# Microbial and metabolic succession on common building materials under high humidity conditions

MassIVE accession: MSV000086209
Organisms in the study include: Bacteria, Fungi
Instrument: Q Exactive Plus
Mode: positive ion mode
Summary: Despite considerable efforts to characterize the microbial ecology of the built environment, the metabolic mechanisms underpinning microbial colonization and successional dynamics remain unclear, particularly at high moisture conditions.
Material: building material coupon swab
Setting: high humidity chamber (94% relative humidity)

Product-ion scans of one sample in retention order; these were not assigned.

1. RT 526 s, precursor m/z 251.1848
• 59.050, 541
• 98.984, 148
• 101.060, 107
• 120.057, 50
• 149.023, 999
• 150.027, 47
• 194.941, 47

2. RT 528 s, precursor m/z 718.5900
• 75.027, 999
• 93.037, 246
• 117.073, 372
• 286.219, 119
• 304.228, 205
• 328.264, 179
• 360.236, 199

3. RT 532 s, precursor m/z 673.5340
• 75.027, 999
• 93.037, 259
• 117.073, 388
• 286.219, 135
• 304.229, 220
• 328.265, 111
• 360.237, 64

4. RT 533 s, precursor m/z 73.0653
• 51.498, 160
• 55.055, 169
• 56.050, 261
• 63.220, 162
• 65.243, 151
• 70.264, 160
• 73.065, 999

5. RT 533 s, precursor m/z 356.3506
• 66.044, 13
• 75.026, 18
• 109.065, 14
• 114.091, 17
• 130.878, 16
• 133.102, 16
• 148.819, 20
• 161.096, 157
• 176.119, 72
• 177.091, 65
• 206.939, 25
• 207.948, 59
• 249.184, 165
• 356.350, 999

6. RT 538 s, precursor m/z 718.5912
• 75.027, 999
• 93.037, 284
• 117.073, 446
• 149.045, 58
• 286.220, 137
• 304.229, 218
• 328.266, 222
• 360.236, 182

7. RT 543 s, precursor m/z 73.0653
• 56.353, 98
• 73.065, 999

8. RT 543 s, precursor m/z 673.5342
• 75.027, 999
• 93.037, 266
• 117.073, 406
• 286.219, 145
• 304.229, 232
• 328.265, 109
• 360.237, 62

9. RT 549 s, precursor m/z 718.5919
• 75.027, 999
• 93.037, 235
• 117.073, 418
• 286.219, 135
• 304.229, 224
• 328.265, 202
• 360.237, 218

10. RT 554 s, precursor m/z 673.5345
• 75.027, 999
• 93.037, 269
• 117.073, 401
• 286.219, 138
• 304.229, 228
• 328.265, 105
• 360.237, 63

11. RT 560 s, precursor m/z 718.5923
• 75.027, 999
• 93.037, 267
• 117.073, 532
• 149.045, 59
• 286.219, 164
• 304.229, 244
• 328.265, 207
• 360.236, 187

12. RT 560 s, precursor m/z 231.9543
• 57.071, 46
• 101.060, 139
• 111.044, 140
• 127.112, 42
• 129.055, 148
• 133.966, 45
• 160.974, 60
• 161.960, 94
• 190.929, 114
• 207.948, 176
• 208.938, 999
• 209.945, 54

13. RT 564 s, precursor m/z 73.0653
• 50.638, 101
• 56.050, 182
• 63.611, 86
• 68.882, 96
• 73.065, 999

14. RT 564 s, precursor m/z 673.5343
• 75.027, 999
• 93.037, 216
• 117.073, 400
• 286.219, 160
• 304.229, 203
• 328.265, 112
• 360.237, 64

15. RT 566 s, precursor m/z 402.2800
• 149.045, 398
• 167.055, 180
• 360.236, 999
• 361.239, 183
• 372.097, 52

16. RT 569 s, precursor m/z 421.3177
• 75.027, 164
• 93.037, 45
• 117.073, 62
• 149.045, 139
• 167.055, 67
• 304.232, 58
• 360.237, 54
• 376.258, 999
• 377.262, 165

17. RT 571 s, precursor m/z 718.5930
• 75.027, 999
• 93.037, 245
• 117.073, 414
• 149.045, 42
• 286.217, 127
• 304.230, 268
• 328.266, 184
• 360.238, 180

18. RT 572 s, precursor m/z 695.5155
• 97.982, 37
• 113.939, 55
• 293.694, 61
• 306.804, 53
• 372.004, 54
• 407.989, 52
• 466.314, 225
• 466.991, 58
• 695.518, 999

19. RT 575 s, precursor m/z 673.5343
• 75.027, 999
• 93.037, 201
• 117.073, 390
• 286.219, 168
• 304.229, 185
• 328.265, 105
• 360.237, 57

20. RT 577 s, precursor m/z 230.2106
• 111.044, 73
• 113.938, 51
• 129.055, 79
• 188.930, 150
• 206.940, 999
• 207.946, 47
• 230.211, 244

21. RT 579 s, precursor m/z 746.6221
• 74.097, 999
• 75.027, 579
• 93.037, 144
• 117.073, 225
• 286.220, 99
• 304.231, 106
• 328.264, 51
• 360.237, 103

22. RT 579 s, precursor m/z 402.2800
• 149.044, 367
• 167.055, 187
• 360.236, 999
• 361.239, 205

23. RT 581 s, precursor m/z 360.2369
• 75.027, 44
• 117.073, 46
• 149.045, 222
• 167.055, 100
• 286.220, 35
• 304.229, 44
• 328.265, 745
• 329.268, 200
• 330.269, 46
• 346.276, 206
• 347.279, 48
• 360.237, 999

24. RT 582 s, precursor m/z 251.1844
• 59.050, 573
• 95.086, 42
• 98.984, 61
• 101.060, 148
• 113.938, 48
• 137.056, 46
• 149.023, 999
• 246.179, 48

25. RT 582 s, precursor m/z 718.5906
• 75.027, 999
• 93.037, 288
• 117.073, 441
• 149.045, 97
• 286.219, 108
• 304.229, 274
• 328.265, 195
• 360.238, 199

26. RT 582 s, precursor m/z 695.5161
• 95.893, 37
• 187.142, 44
• 190.198, 43
• 306.231, 50
• 360.240, 66
• 466.313, 260
• 695.517, 999

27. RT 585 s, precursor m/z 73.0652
• 54.105, 314
• 54.806, 352
• 56.724, 319
• 62.056, 313
• 63.068, 324
• 64.085, 384
• 65.590, 360
• 73.065, 999

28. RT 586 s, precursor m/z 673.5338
• 75.027, 999
• 93.037, 212
• 117.073, 398
• 286.219, 169
• 304.229, 211
• 328.265, 172
• 360.237, 58

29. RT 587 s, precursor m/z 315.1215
• 91.054, 117
• 92.058, 61
• 105.034, 152
• 149.023, 45
• 149.059, 999
• 150.063, 51
• 159.982, 67
• 206.941, 75
• 207.949, 51
• 225.043, 45
• 253.195, 75

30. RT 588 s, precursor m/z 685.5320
• 75.027, 197
• 117.073, 65
• 149.045, 489
• 167.055, 182
• 169.180, 44
• 227.128, 58
• 300.236, 51
• 360.237, 999
• 361.236, 67
• 489.222, 58

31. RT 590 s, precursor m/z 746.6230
• 74.097, 999
• 75.027, 681
• 93.037, 210
• 117.073, 317
• 171.102, 44
• 227.129, 54
• 286.218, 48
• 304.229, 221
• 328.266, 145
• 360.236, 58
• 455.773, 55

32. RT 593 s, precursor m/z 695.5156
• 50.001, 32
• 52.988, 44
• 239.061, 55
• 250.130, 52
• 283.970, 53
• 291.678, 69
• 466.313, 377
• 637.079, 61
• 695.515, 999

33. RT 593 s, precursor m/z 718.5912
• 75.027, 999
• 93.037, 220
• 117.073, 439
• 286.219, 155
• 304.229, 246
• 328.263, 233
• 360.237, 241

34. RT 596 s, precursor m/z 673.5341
• 75.027, 999
• 93.037, 179
• 117.073, 385
• 286.219, 175
• 304.229, 166
• 328.265, 95
• 360.237, 57

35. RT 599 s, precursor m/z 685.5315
• 75.027, 187
• 149.044, 568
• 167.055, 288
• 325.016, 40
• 342.281, 55
• 360.236, 999
• 361.240, 79

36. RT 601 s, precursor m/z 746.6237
• 74.097, 999
• 75.027, 832
• 93.037, 206
• 117.073, 495
• 203.213, 42
• 223.063, 50
• 227.127, 66
• 261.768, 42
• 291.697, 50
• 304.231, 189
• 328.266, 194
• 360.239, 61
• 379.146, 44
• 391.073, 43

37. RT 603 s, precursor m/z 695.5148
• 72.919, 34
• 92.908, 30
• 149.046, 31
• 201.203, 31
• 273.795, 32
• 338.962, 34
• 360.238, 44
• 455.752, 36
• 463.462, 43
• 466.316, 206
• 466.491, 39
• 472.180, 35
• 494.206, 36
• 695.515, 999

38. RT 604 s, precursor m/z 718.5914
• 75.027, 999
• 93.037, 220
• 117.073, 465
• 286.220, 153
• 304.231, 207
• 328.265, 162
• 360.238, 193
• 669.760, 40

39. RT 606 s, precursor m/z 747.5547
• 74.097, 652
• 75.027, 999
• 93.037, 298
• 117.073, 426
• 223.064, 59
• 286.220, 150
• 304.230, 267
• 328.265, 180
• 360.239, 121

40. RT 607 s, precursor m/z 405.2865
• 75.027, 241
• 93.037, 112
• 117.073, 62
• 149.045, 162
• 150.044, 146
• 151.041, 443
• 167.055, 77
• 169.052, 235
• 358.148, 177
• 360.238, 62
• 361.240, 87
• 362.236, 999
• 363.238, 300
• 376.160, 54

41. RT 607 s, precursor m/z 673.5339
• 75.027, 999
• 93.037, 179
• 117.073, 386
• 286.219, 178
• 304.229, 172
• 328.265, 106
• 360.237, 64

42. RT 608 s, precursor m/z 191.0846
• 59.050, 137
• 73.065, 15
• 119.049, 130
• 138.981, 15
• 149.023, 288
• 150.027, 288
• 151.025, 23
• 191.085, 999

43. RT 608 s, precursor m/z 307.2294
• 75.026, 147
• 76.026, 54
• 77.023, 331
• 95.034, 163
• 288.218, 999
• 289.221, 218
• 304.229, 43
• 307.232, 331

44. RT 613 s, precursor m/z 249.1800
• 118.078, 76
• 137.060, 50
• 148.811, 42
• 160.125, 49
• 161.096, 538
• 193.122, 999

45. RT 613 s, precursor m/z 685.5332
• 75.027, 107
• 117.073, 46
• 149.044, 433
• 167.054, 215
• 360.237, 999
• 361.240, 98

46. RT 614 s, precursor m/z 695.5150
• 72.922, 33
• 75.909, 39
• 79.993, 37
• 167.055, 46
• 296.304, 41
• 312.264, 42
• 390.055, 46
• 466.313, 322
• 695.518, 999

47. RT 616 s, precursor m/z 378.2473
• 70.977, 49
• 75.026, 62
• 89.875, 51
• 94.899, 53
• 143.113, 53
• 149.044, 822
• 167.055, 284
• 220.087, 61
• 220.110, 52
• 261.987, 62
• 286.219, 111
• 304.229, 424
• 360.236, 999
• 361.238, 221

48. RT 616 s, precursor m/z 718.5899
• 75.027, 999
• 93.037, 227
• 117.073, 507
• 149.045, 55
• 286.219, 159
• 304.229, 314
• 328.267, 211
• 360.239, 319

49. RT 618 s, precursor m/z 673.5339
• 75.027, 999
• 93.037, 171
• 117.073, 374
• 286.219, 185
• 304.229, 164
• 328.265, 103
• 360.237, 58

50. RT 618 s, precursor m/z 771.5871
• 75.027, 226
• 93.037, 45
• 100.112, 50
• 149.045, 368
• 167.055, 171
• 286.220, 44
• 304.231, 60
• 328.263, 49
• 360.237, 999
• 361.238, 62
• 455.763, 57
• 643.776, 45

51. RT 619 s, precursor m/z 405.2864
• 75.027, 130
• 93.037, 54
• 149.045, 148
• 150.045, 108
• 151.041, 451
• 167.056, 60
• 168.056, 55
• 169.052, 238
• 358.148, 66
• 360.237, 42
• 361.241, 67
• 362.236, 999
• 363.238, 297

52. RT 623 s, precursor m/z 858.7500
• 143.063, 693
• 149.044, 60
• 167.100, 513
• 185.110, 999
• 186.112, 82
• 186.221, 465
• 286.219, 73
• 304.229, 302
• 328.265, 683
• 329.270, 63
• 360.237, 286
• 695.521, 275
• 696.528, 66
• 810.193, 67

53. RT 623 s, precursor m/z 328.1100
• 75.027, 999
• 93.037, 179
• 117.073, 248
• 286.219, 193
• 304.230, 147

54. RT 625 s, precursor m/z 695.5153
• 56.050, 26
• 73.025, 26
• 113.937, 28
• 173.948, 37
• 285.355, 41
• 357.003, 40
• 360.236, 59
• 466.316, 340
• 695.517, 999

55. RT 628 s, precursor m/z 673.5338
• 75.027, 999
• 93.037, 181
• 117.073, 389
• 286.219, 190
• 304.229, 170
• 328.265, 111
• 360.237, 69

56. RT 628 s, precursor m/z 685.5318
• 75.027, 137
• 117.073, 41
• 149.045, 438
• 167.055, 248
• 360.237, 999
• 361.239, 121

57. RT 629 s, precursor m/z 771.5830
• 75.027, 218
• 93.037, 59
• 117.073, 69
• 149.044, 320
• 167.055, 147
• 286.220, 59
• 304.230, 71
• 360.236, 999
• 361.238, 147

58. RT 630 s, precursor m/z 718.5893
• 75.027, 999
• 93.037, 206
• 117.073, 453
• 149.045, 98
• 286.220, 138
• 304.230, 212
• 328.264, 217
• 360.237, 207

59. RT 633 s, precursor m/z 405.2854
• 75.027, 78
• 149.045, 141
• 150.044, 127
• 151.041, 531
• 167.055, 79
• 168.055, 88
• 169.052, 283
• 358.148, 56
• 361.237, 109
• 362.236, 999
• 363.237, 387
• 364.239, 56

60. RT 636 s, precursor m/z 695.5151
• 87.015, 44
• 92.097, 47
• 105.108, 46
• 115.856, 55
• 136.106, 52
• 148.818, 54
• 390.306, 65
• 466.312, 368
• 685.112, 69
• 695.515, 999

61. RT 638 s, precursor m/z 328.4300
• 75.027, 999
• 93.037, 174
• 117.073, 284
• 286.219, 221
• 304.229, 123

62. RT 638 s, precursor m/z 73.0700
• 50.719, 731
• 56.050, 999
• 69.446, 766

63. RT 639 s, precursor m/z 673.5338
• 75.026, 999
• 93.037, 182
• 117.073, 373
• 286.219, 192
• 304.229, 171
• 328.265, 107
• 360.237, 66

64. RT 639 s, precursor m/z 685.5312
• 75.027, 150
• 149.044, 433
• 167.055, 204
• 360.237, 999
• 361.238, 119

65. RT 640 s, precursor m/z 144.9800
• 62.930, 179
• 100.112, 144
• 103.956, 999
• 121.966, 783
• 142.034, 78

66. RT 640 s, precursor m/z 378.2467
• 53.941, 52
• 99.089, 68
• 114.904, 59
• 149.044, 845
• 167.056, 291
• 223.139, 67
• 252.906, 65
• 286.218, 91
• 304.229, 341
• 311.933, 66
• 360.237, 999
• 361.239, 140

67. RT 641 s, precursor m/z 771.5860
• 75.026, 195
• 117.073, 102
• 149.044, 267
• 167.055, 178
• 304.228, 77
• 360.236, 999
• 361.238, 119

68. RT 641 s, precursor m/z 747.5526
• 74.097, 270
• 75.027, 999
• 93.037, 312
• 117.073, 410
• 223.063, 107
• 286.219, 153
• 304.229, 288
• 328.265, 122
• 360.237, 68

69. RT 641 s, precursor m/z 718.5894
• 75.027, 96
• 117.073, 85
• 286.219, 76
• 304.229, 119
• 328.265, 999
• 329.268, 252
• 330.266, 62
• 346.276, 380
• 347.278, 95
• 402.285, 120

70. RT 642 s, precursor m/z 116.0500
• 70.066, 47
• 75.027, 999
• 88.076, 159
• 93.037, 472

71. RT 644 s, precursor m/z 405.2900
• 149.045, 106
• 150.044, 97
• 151.041, 305
• 168.056, 46
• 169.051, 160
• 361.239, 110
• 362.236, 999
• 363.238, 323

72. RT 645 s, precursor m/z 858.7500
• 69.045, 118
• 75.027, 999
• 93.037, 260
• 117.073, 444
• 143.063, 439
• 149.045, 76
• 167.100, 268
• 185.110, 422
• 186.221, 540
• 286.219, 118
• 304.229, 213
• 328.265, 287
• 360.237, 215

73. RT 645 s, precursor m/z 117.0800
• 59.050, 44
• 75.027, 999
• 76.026, 123
• 76.030, 69
• 93.037, 322

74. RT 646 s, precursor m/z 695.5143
• 231.797, 49
• 297.034, 45
• 384.705, 51
• 465.747, 49
• 466.312, 237
• 695.517, 999

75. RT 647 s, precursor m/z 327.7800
• 75.027, 999
• 93.037, 184
• 117.073, 242
• 286.219, 225
• 304.229, 140

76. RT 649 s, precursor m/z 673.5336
• 75.027, 999
• 93.037, 169
• 117.073, 382
• 286.219, 191
• 304.229, 168
• 328.265, 102
• 360.237, 64

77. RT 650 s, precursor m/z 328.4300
• 75.027, 999
• 93.037, 173
• 117.073, 261
• 286.219, 195
• 304.229, 128

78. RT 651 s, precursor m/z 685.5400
• 75.027, 145
• 117.073, 55
• 149.045, 452
• 167.055, 247
• 360.237, 999
• 361.240, 146

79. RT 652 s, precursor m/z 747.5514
• 74.097, 281
• 75.027, 999
• 93.037, 292
• 117.073, 460
• 223.063, 75
• 225.043, 41
• 286.219, 150
• 304.229, 268
• 328.265, 131
• 360.237, 91

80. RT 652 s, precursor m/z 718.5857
• 75.027, 999
• 93.037, 287
• 117.073, 455
• 149.045, 61
• 286.219, 135
• 304.230, 238
• 328.265, 285
• 360.236, 317
• 361.241, 49
• 427.784, 43

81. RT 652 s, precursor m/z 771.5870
• 75.027, 218
• 117.073, 71
• 149.044, 363
• 167.055, 210
• 286.219, 80
• 304.229, 90
• 328.265, 117
• 360.236, 999
• 361.238, 124

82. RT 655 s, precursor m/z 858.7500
• 69.045, 84
• 75.027, 999
• 93.037, 250
• 117.073, 436
• 143.063, 350
• 149.045, 66
• 167.099, 177
• 184.206, 47
• 185.110, 355
• 186.221, 587
• 286.219, 157
• 304.229, 236
• 328.265, 224
• 360.237, 194

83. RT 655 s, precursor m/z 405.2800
• 149.044, 78
• 150.044, 93
• 151.041, 319
• 168.055, 44
• 169.051, 149
• 361.238, 92
• 362.236, 999
• 363.237, 369
• 364.238, 43

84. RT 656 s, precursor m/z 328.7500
• 75.027, 999
• 76.026, 51
• 93.037, 181
• 117.073, 263
• 286.219, 185
• 304.229, 124

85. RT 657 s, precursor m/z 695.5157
• 456.925, 72
• 466.313, 414
• 467.315, 73
• 577.297, 64
• 614.369, 61
• 695.516, 999

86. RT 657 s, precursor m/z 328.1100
• 75.027, 999
• 93.037, 195
• 117.073, 263
• 286.219, 195
• 304.229, 156

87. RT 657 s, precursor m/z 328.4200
• 75.027, 999
• 93.037, 191
• 117.073, 271
• 286.219, 193
• 304.229, 136

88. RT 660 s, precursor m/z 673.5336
• 75.027, 999
• 93.037, 186
• 117.073, 386
• 286.219, 187
• 304.229, 176
• 328.265, 105
• 360.237, 60

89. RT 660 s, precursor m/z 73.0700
• 60.265, 999
• 61.526, 716
• 61.737, 887

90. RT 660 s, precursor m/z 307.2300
• 75.027, 62
• 77.023, 131
• 95.034, 48
• 244.228, 46
• 262.240, 53
• 286.220, 54
• 288.218, 999
• 289.220, 323
• 304.230, 68
• 307.232, 414

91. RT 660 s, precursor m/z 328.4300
• 75.027, 999
• 76.026, 44
• 93.037, 188
• 117.073, 293
• 286.219, 177
• 304.229, 146
